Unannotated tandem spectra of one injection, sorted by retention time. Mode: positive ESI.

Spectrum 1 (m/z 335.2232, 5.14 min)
No.	m/z	Height
1	71.898	39
2	107.084	40
3	109.099	25
4	117.072	33
5	119.087	36
6	128.058	35
7	129.070	53
8	131.084	23
9	133.108	51
10	137.070	31
11	142.076	31
12	145.108	33
13	147.085	28
14	147.113	45
15	155.084	49
16	157.096	30
17	161.124	28
18	169.104	32
19	173.008	34
20	175.152	30
21	179.076	31
22	179.119	39
23	185.137	26
24	201.127	38
25	205.060	25
26	217.171	24
27	224.151	37
28	254.088	32
29	263.184	46
30	294.246	27
31	299.192	24
32	301.217	66
33	317.207	39
34	319.230	25
35	333.201	148
36	335.219	999

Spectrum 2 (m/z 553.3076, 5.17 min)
No.	m/z	Height
1	133.106	38
2	228.124	46
3	242.115	55
4	245.151	58
5	287.168	58
6	291.197	48
7	309.227	57
8	335.213	42
9	385.189	55
10	420.234	56
11	431.326	56
12	453.359	56
13	479.259	104
14	481.014	58
15	551.304	56
16	553.300	999

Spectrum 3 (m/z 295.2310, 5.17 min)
No.	m/z	Height
1	105.069	90
2	107.088	185
3	111.080	105
4	121.100	245
5	125.063	80
6	131.084	81
7	133.098	233
8	135.117	156
9	137.060	148
10	139.112	107
11	147.116	162
12	149.133	169
13	153.129	109
14	155.105	105
15	161.135	169
16	165.129	228
17	171.099	118
18	172.107	119
19	177.130	134
20	177.166	84
21	179.139	169
22	195.136	224
23	231.209	90
24	249.185	322
25	249.221	181
26	251.204	245
27	259.206	169
28	275.195	79
29	276.206	100
30	277.181	247
31	277.216	999
32	278.221	164
33	279.193	392
34	280.202	99
35	293.212	423
36	295.227	735

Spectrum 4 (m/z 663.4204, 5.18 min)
No.	m/z	Height
1	127.076	131
2	187.113	77
3	230.091	92
4	238.078	87
5	244.977	84
6	251.098	125
7	258.046	90
8	267.092	95
9	268.096	116
10	269.103	278
11	286.952	83
12	287.121	173
13	295.228	103
14	335.218	614
15	336.229	279
16	336.271	90
17	347.153	83
18	349.198	999
19	350.202	336
20	351.196	138
21	353.656	83
22	355.178	103
23	357.205	512
24	358.206	90
25	359.219	95
26	368.313	83
27	369.192	305
28	370.143	87
29	373.168	134
30	387.162	102
31	387.204	105
32	391.167	99
33	396.187	129
34	398.183	97
35	661.298	157
36	663.417	807

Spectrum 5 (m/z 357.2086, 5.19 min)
No.	m/z	Height
1	105.071	525
2	106.073	512
3	121.101	549
4	133.100	749
5	133.124	737
6	143.088	887
7	167.128	774
8	185.087	487
9	186.807	475
10	195.120	500
11	216.040	712
12	219.125	537
13	222.009	787
14	231.018	712
15	245.124	649
16	259.136	637
17	275.131	624
18	309.104	762
19	309.176	987
20	327.178	574
21	335.161	699
22	339.188	999
23	342.195	587
24	355.154	562
25	355.188	687

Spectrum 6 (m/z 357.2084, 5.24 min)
No.	m/z	Height
1	105.070	41
2	117.071	22
3	121.099	17
4	133.097	23
5	137.097	26
6	171.118	20
7	181.054	37
8	183.106	21
9	202.101	28
10	223.030	26
11	246.126	22
12	247.087	18
13	249.116	25
14	251.100	22
15	260.146	25
16	279.217	21
17	309.176	27
18	310.167	23
19	335.178	20
20	337.688	26
21	355.192	25
22	357.204	999

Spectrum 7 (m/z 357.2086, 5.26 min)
No.	m/z	Height
1	106.076	19
2	131.083	17
3	133.066	32
4	137.060	57
5	143.089	17
6	145.103	18
7	157.103	23
8	161.134	19
9	163.073	26
10	171.120	14
11	179.109	20
12	204.085	22
13	212.083	22
14	213.072	19
15	230.064	23
16	237.077	19
17	239.132	23
18	245.121	20
19	253.121	34
20	273.109	23
21	275.124	45
22	277.218	15
23	287.130	20
24	293.119	23
25	305.207	51
26	313.168	20
27	316.236	22
28	339.196	26
29	355.139	16
30	355.197	61
31	357.204	999

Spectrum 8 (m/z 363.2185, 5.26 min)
No.	m/z	Height
1	143.090	124
2	155.081	51
3	223.217	68
4	279.214	54
5	286.151	69
6	301.216	48
7	307.223	89
8	360.221	108
9	361.234	175
10	361.276	66
11	363.214	999

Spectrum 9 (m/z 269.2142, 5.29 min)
No.	m/z	Height
1	95.084	66
2	109.104	104
3	119.084	80
4	121.104	46
5	123.118	52
6	125.097	74
7	133.103	110
8	135.076	54
9	135.114	113
10	137.131	101
11	139.107	148
12	141.087	54
13	141.126	397
14	142.130	53
15	151.193	73
16	155.107	999
17	156.114	198
18	158.185	58
19	163.117	63
20	179.034	65
21	179.142	236
22	180.156	69
23	223.204	458
24	231.166	49
25	233.187	45
26	249.182	57
27	251.199	174
28	267.171	58

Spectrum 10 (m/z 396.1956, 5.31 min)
No.	m/z	Height
1	123.135	60
2	241.112	50
3	291.169	70
4	343.172	44
5	353.226	83
6	361.184	60
7	369.190	62
8	380.169	47
9	381.245	46
10	387.207	41
11	392.986	42
12	394.220	52
13	396.191	999

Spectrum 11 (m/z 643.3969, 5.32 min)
No.	m/z	Height
1	269.106	144
2	279.193	45
3	291.088	49
4	304.225	41
5	309.097	48
6	333.201	53
7	335.219	999
8	335.272	63
9	336.223	124
10	337.231	54
11	349.207	82
12	351.192	47
13	363.203	74
14	377.229	42
15	397.194	57
16	446.256	40
17	641.356	42

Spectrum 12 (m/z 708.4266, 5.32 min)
No.	m/z	Height
1	317.202	54
2	335.219	134
3	336.227	57
4	357.230	50
5	359.221	74
6	365.266	63
7	373.202	41
8	383.218	66
9	393.171	102
10	396.193	999
11	397.197	380
12	398.188	477
13	399.192	121
14	413.269	99
15	414.265	63
16	415.286	44
17	437.201	85
18	705.347	48

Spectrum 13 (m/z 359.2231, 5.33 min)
No.	m/z	Height
1	107.047	44
2	109.101	46
3	117.069	53
4	124.085	62
5	137.095	63
6	167.009	39
7	167.069	64
8	175.149	41
9	217.079	58
10	241.075	41
11	263.096	59
12	269.106	68
13	269.166	62
14	277.169	41
15	357.208	273
16	359.219	999

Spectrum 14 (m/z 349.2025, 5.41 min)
No.	m/z	Height
1	105.071	46
2	119.082	124
3	131.085	54
4	135.079	102
5	145.100	73
6	154.992	71
7	159.004	70
8	165.006	49
9	179.130	72
10	183.092	67
11	189.005	55
12	191.141	70
13	275.201	50
14	291.175	49
15	308.968	79
16	325.174	51
17	331.263	193
18	332.269	123
19	347.193	66
20	347.218	138
21	349.198	999

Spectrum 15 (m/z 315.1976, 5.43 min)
No.	m/z	Height
1	95.051	28
2	105.040	26
3	105.084	48
4	109.101	18
5	112.922	25
6	121.100	39
7	133.098	19
8	135.079	39
9	139.110	23
10	142.093	25
11	147.117	34
12	182.185	27
13	188.092	33
14	227.150	26
15	275.191	17
16	295.177	34
17	295.231	40
18	297.182	201
19	298.181	71
20	299.201	22
21	313.112	22
22	313.143	23
23	313.186	48
24	315.194	999

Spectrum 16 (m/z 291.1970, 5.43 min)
No.	m/z	Height
1	99.085	76
2	117.067	92
3	119.091	69
4	121.065	57
5	131.084	50
6	133.101	54
7	135.081	111
8	147.116	100
9	149.134	57
10	151.120	47
11	171.112	47
12	172.121	53
13	177.128	160
14	187.112	53
15	201.023	66
16	273.189	55
17	275.201	134
18	289.179	999

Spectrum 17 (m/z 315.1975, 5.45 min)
No.	m/z	Height
1	131.069	40
2	139.114	44
3	145.031	38
4	147.116	27
5	149.095	42
6	187.109	28
7	199.093	38
8	205.055	43
9	233.109	38
10	262.081	49
11	277.217	33
12	278.216	31
13	279.235	58
14	295.228	38
15	297.183	196
16	298.183	86
17	299.200	72
18	299.262	27
19	313.178	111
20	315.194	999

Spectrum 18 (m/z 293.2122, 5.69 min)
No.	m/z	Height
1	99.042	31
2	107.087	50
3	117.071	65
4	119.087	32
5	122.025	32
6	133.103	55
7	135.083	48
8	136.084	32
9	149.098	34
10	151.113	47
11	157.096	55
12	159.082	37
13	159.118	48
14	167.146	34
15	175.111	58
16	177.127	231
17	227.090	36
18	229.191	38
19	235.206	61
20	248.213	35
21	275.196	166
22	277.218	34
23	289.093	33
24	291.193	753
25	291.310	34
26	293.209	999

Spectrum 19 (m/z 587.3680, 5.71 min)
No.	m/z	Height
1	107.940	81
2	165.098	81
3	289.178	71
4	291.160	119
5	291.194	366
6	292.165	94
7	292.201	146
8	293.211	317
9	294.210	91
10	299.193	79
11	308.161	90
12	309.178	445
13	315.192	999
14	316.197	444
15	317.209	550
16	318.177	93
17	318.205	135
18	319.224	168
19	320.222	79
20	320.254	101
21	321.136	79
22	327.178	146
23	335.153	220
24	343.182	89
25	345.198	72
26	354.170	119
27	355.173	79
28	359.226	102
29	469.349	79
30	554.339	123
31	569.347	97
32	570.350	138
33	578.832	64
34	584.339	60
35	585.342	106
36	585.400	68

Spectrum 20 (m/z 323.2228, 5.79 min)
No.	m/z	Height
1	137.063	144
2	184.874	84
3	229.167	88
4	270.258	81
5	277.074	76
6	285.270	60
7	321.163	61
8	323.220	999

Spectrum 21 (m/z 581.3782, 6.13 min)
No.	m/z	Height
1	171.057	48
2	184.069	69
3	225.168	82
4	291.192	372
5	292.196	83
6	311.153	66
7	313.178	219
8	315.194	999
9	316.200	182
10	317.213	130
11	325.170	93
12	331.179	53
13	337.166	69
14	343.178	50
15	346.179	70
16	347.181	53
17	432.186	76
18	578.250	50
19	579.268	80
20	579.385	101

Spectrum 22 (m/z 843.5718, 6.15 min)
No.	m/z	Height
1	307.157	205
2	308.160	55
3	313.177	120
4	325.170	214
5	326.173	58
6	343.179	305
7	344.179	71
8	347.170	41
9	575.361	999
10	576.366	376
11	577.365	105
12	581.373	52

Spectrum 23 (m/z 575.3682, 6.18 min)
No.	m/z	Height
1	67.085	55
2	149.893	61
3	189.078	56
4	291.193	98
5	292.190	48
6	293.214	47
7	304.189	73
8	305.206	94
9	307.160	349
10	308.153	89
11	309.126	72
12	309.170	36
13	309.208	52
14	311.150	84
15	325.172	564
16	326.170	91
17	327.173	38
18	329.202	44
19	343.177	491
20	344.184	145
21	345.192	78
22	353.209	37
23	461.253	39
24	559.389	75
25	575.361	999

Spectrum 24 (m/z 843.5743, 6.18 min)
No.	m/z	Height
1	307.157	152
2	308.160	52
3	313.174	64
4	325.168	253
5	326.172	79
6	343.180	260
7	344.182	115
8	575.362	999
9	576.365	427
10	577.370	76

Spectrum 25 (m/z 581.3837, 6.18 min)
No.	m/z	Height
1	207.131	48
2	243.095	66
3	291.193	599
4	292.202	116
5	310.183	57
6	311.147	62
7	313.174	326
8	314.175	68
9	315.193	999
10	316.196	336
11	317.212	126
12	441.755	41
13	561.374	45
14	579.343	52
15	579.385	98
16	579.434	65

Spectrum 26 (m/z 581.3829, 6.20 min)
No.	m/z	Height
1	216.161	52
2	251.205	70
3	252.217	54
4	291.192	472
5	292.195	122
6	313.172	235
7	314.174	85
8	315.193	999
9	316.194	110
10	317.210	149
11	325.166	51
12	331.186	70
13	561.372	57
14	562.377	48
15	577.910	46
16	579.335	45
17	579.392	84

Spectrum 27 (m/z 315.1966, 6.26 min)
No.	m/z	Height
1	123.080	109
2	225.224	105
3	229.111	64
4	299.120	96
5	311.191	54
6	315.193	999

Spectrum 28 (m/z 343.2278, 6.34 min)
No.	m/z	Height
1	99.067	46
2	140.107	999
3	141.107	127
4	155.089	47
5	172.116	44
6	207.208	46
7	300.776	45
8	324.158	49
9	325.221	41
10	341.152	44
11	341.208	92
12	341.267	42

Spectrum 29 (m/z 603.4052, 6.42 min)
No.	m/z	Height
1	133.097	89
2	139.044	86
3	177.128	83
4	181.085	53
5	293.214	58
6	307.161	110
7	308.137	72
8	309.124	62
9	310.138	82
10	311.146	171
11	313.171	160
12	315.193	999
13	316.195	112
14	333.193	142
15	335.190	117
16	339.199	86
17	345.195	77
18	349.167	157
19	366.674	80
20	367.175	115
21	368.192	55
22	469.784	91
23	600.359	90

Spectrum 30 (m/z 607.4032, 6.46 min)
No.	m/z	Height
1	315.194	999
2	316.196	248
3	317.206	133

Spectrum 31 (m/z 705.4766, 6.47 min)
No.	m/z	Height
1	133.151	66
2	208.037	66
3	286.047	66
4	299.086	66
5	315.191	999
6	316.197	257
7	317.207	216
8	343.144	71
9	350.178	44
10	356.199	55
11	374.202	90
12	377.209	48
13	409.241	50
14	413.266	288
15	414.273	51
16	414.349	47
17	622.350	68

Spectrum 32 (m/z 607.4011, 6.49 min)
No.	m/z	Height
1	121.062	80
2	181.086	90
3	291.191	64
4	313.177	81
5	315.192	999
6	316.197	259
7	317.208	80
8	335.154	61
9	339.191	114
10	341.207	78
11	351.208	58
12	363.087	81
13	416.195	80
14	605.331	78

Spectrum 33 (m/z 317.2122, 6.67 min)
No.	m/z	Height
1	97.064	75
2	117.066	46
3	119.099	74
4	121.097	52
5	123.082	102
6	128.070	51
7	141.088	114
8	143.086	70
9	145.102	72
10	159.121	56
11	163.115	70
12	187.138	86
13	191.034	48
14	217.157	55
15	219.181	64
16	225.222	97
17	234.087	73
18	301.213	56
19	313.200	69
20	315.194	402
21	317.209	999

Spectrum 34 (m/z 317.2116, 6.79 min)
No.	m/z	Height
1	109.100	47
2	117.069	51
3	121.100	62
4	129.072	47
5	145.103	44
6	146.113	68
7	151.111	93
8	161.118	49
9	171.124	63
10	217.091	68
11	259.111	64
12	265.210	63
13	283.211	51
14	301.210	42
15	302.224	43
16	309.174	72
17	315.192	103
18	317.208	999

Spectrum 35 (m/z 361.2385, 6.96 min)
No.	m/z	Height
1	240.201	49
2	303.224	50
3	315.166	49
4	327.233	34
5	328.199	54
6	343.205	43
7	351.196	89
8	358.730	41
9	359.219	531
10	361.235	999

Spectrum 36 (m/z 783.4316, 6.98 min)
No.	m/z	Height
1	258.146	27
2	341.202	22
3	393.152	31
4	413.274	25
5	446.267	41
6	488.270	51
7	663.333	27
8	783.423	999

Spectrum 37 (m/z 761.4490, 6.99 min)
No.	m/z	Height
1	114.093	73
2	134.098	180
3	135.079	334
4	136.088	113
5	213.982	73
6	217.117	63
7	225.156	78
8	268.171	539
9	294.252	73
10	296.165	922
11	297.166	155
12	298.174	161
13	338.243	102
14	341.213	114
15	342.055	78
16	369.238	87
17	409.248	999
18	409.748	69
19	410.257	154
20	413.277	51
21	423.266	650
22	424.269	61
23	425.286	58
24	466.292	51
25	467.291	50
26	624.660	73
27	633.395	366
28	634.411	166
29	635.419	49

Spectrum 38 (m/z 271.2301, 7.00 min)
No.	m/z	Height
1	95.084	189
2	97.101	125
3	107.084	177
4	109.102	107
5	113.095	216
6	123.124	156
7	129.099	121
8	137.095	154
9	137.132	206
10	139.111	263
11	141.087	154
12	141.126	101
13	147.116	158
14	149.092	117
15	151.111	171
16	151.151	292
17	155.146	113
18	161.132	132
19	163.118	113
20	165.128	93
21	177.062	130
22	178.168	99
23	179.143	148
24	185.154	93
25	191.177	189
26	193.157	109
27	193.193	185
28	207.208	253
29	208.218	140
30	217.194	841
31	225.222	999
32	235.203	608
33	236.209	286
34	246.125	107
35	253.215	713
36	254.217	195

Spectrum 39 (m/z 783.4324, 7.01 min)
No.	m/z	Height
1	247.138	23
2	314.104	29
3	318.141	30
4	375.176	26
5	377.217	26
6	488.261	48
7	488.303	37
8	489.264	32
9	515.322	19
10	625.314	31
11	645.195	35
12	780.416	25
13	780.527	20
14	781.507	23
15	783.424	999

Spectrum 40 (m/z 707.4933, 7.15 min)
No.	m/z	Height
1	140.105	95
2	317.208	999
3	318.212	189
4	320.268	68
5	332.206	83
6	367.223	51
7	368.238	55
8	377.229	60
9	393.199	57
10	397.188	66
11	398.190	60
12	411.218	84
13	413.264	320
14	414.274	162
15	417.291	59

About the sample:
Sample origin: Cyanobacteria
Acquired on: maXis
Preparation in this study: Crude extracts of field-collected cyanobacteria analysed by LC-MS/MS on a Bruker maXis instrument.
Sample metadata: material: field-collected marine cyanobacteria crude extract; method: maXis LC-MS/MS
Dataset: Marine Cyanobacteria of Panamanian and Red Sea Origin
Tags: cyanobacteria
Repository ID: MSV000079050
